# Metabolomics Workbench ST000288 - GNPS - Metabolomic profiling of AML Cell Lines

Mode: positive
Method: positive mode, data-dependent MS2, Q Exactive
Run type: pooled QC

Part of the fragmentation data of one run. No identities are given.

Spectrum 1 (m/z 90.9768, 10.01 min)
mz	rel_int %
56.9652	100
79.0181	7
88.0234	8

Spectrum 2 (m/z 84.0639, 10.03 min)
mz	rel_int %
55.0547	46
56.0499	100
60.9579	45
74.0963	24

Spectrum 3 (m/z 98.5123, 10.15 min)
mz	rel_int %
56.9652	14
57.0452	100
58.0292	3
87.0043	50
96.0096	8

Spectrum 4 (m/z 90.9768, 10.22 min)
mz	rel_int %
56.9652	100
67.5102	38
76.5153	46
79.0178	8
85.5205	10
88.0233	13

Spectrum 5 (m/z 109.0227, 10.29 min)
mz	rel_int %
77.9989	4
86.0066	13
87.0043	100
95.0120	3
96.0095	22

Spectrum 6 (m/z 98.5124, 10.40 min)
mz	rel_int %
56.9653	13
57.0451	100
58.0291	5
87.0043	32
96.0096	6

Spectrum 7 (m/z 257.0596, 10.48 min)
mz	rel_int %
56.9652	8
119.0491	7
140.0683	10
193.0166	7
197.0783	3
211.0280	100
212.0308	7
229.0386	99
230.0412	5
235.0075	3

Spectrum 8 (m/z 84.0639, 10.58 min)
mz	rel_int %
55.0548	23
56.0499	100
79.8875	21

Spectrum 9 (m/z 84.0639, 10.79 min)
mz	rel_int %
56.0501	100
74.0967	35

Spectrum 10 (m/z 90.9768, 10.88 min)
mz	rel_int %
56.9652	100
67.5102	38
76.5153	43
79.0181	4
85.5208	8
88.0235	9

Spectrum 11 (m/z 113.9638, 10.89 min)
mz	rel_int %
71.0293	100
72.9372	17
80.0346	53
90.9479	11
91.0010	10
100.0065	3

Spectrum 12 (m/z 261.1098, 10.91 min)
mz	rel_int %
65.0354	5
69.9298	5
74.9075	5
90.9770	19
141.0125	5
164.0546	6
165.1725	5
261.1092	100

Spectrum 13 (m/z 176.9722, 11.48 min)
mz	rel_int %
93.0704	10
107.0859	8
118.0867	100
121.1015	11

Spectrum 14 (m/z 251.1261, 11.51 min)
mz	rel_int %
69.0337	10
108.9093	6
149.0599	92
205.1225	100
206.1267	10
233.1177	36
251.1247	13

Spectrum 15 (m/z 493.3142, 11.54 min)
mz	rel_int %
62.9373	3
151.9520	2
184.0737	12
342.6647	3
493.3141	100

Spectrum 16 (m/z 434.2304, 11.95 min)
mz	rel_int %
59.0315	7
61.0109	8
73.0471	12
75.0264	25
77.0420	83
79.0213	26
91.0576	100
93.0367	82
105.0733	30
331.1868	6

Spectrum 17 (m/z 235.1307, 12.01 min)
mz	rel_int %
74.8945	7
109.0884	7
112.0953	7
211.9407	9
235.1309	100

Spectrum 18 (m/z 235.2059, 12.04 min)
mz	rel_int %
70.1872	5
79.8701	4
83.8183	4
96.2293	5
97.8458	4
103.5978	5
104.5106	4
108.6829	4
171.3760	4
235.2059	100

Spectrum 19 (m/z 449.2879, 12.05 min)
mz	rel_int %
146.8098	1
220.2754	1
409.1633	30
434.0354	1
449.2880	100

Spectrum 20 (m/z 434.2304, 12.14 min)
mz	rel_int %
59.0315	7
61.0109	9
73.0470	20
75.0265	27
77.0419	95
79.0211	26
91.0576	100
93.0369	87
95.0159	6
105.0733	30

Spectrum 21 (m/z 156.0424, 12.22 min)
mz	rel_int %
72.9374	6
74.0967	19
113.0461	29
113.9638	8
130.0632	20
156.0421	100

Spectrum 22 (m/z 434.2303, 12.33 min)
mz	rel_int %
59.0316	8
61.0108	17
73.0471	22
75.0263	24
77.0420	96
79.0213	29
91.0577	100
93.0370	95
105.0733	35
119.0891	8

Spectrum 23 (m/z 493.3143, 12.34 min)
mz	rel_int %
84.9573	1
184.0743	11
188.2132	1
199.9959	1
240.2432	1
298.7068	1
360.0319	1
493.3151	100

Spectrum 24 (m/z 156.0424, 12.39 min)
mz	rel_int %
72.9375	6
74.0967	21
92.0801	6
94.9711	5
113.0460	45
113.9642	6
130.0631	8
156.0420	100

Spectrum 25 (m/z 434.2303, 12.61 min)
mz	rel_int %
59.0317	14
59.0609	81
61.0110	16
73.0471	18
75.0263	25
77.0420	94
79.0213	26
91.0577	100
93.0369	88
105.0734	24

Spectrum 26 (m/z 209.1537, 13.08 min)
mz	rel_int %
57.0704	1
79.9414	1
92.0785	1
150.0664	4
168.0771	23
209.1540	100

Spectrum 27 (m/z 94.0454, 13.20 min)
mz	rel_int %
71.0294	100
75.8860	4
80.0346	50

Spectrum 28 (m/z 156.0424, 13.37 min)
mz	rel_int %
70.0405	7
74.0968	9
92.0863	10
98.0842	4
113.0462	50
124.8299	4
130.0633	9
139.0488	8
156.0426	100

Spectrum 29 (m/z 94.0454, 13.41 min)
mz	rel_int %
71.0294	100
80.0346	54

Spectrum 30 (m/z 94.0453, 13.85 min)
mz	rel_int %
71.0294	100
80.0346	52
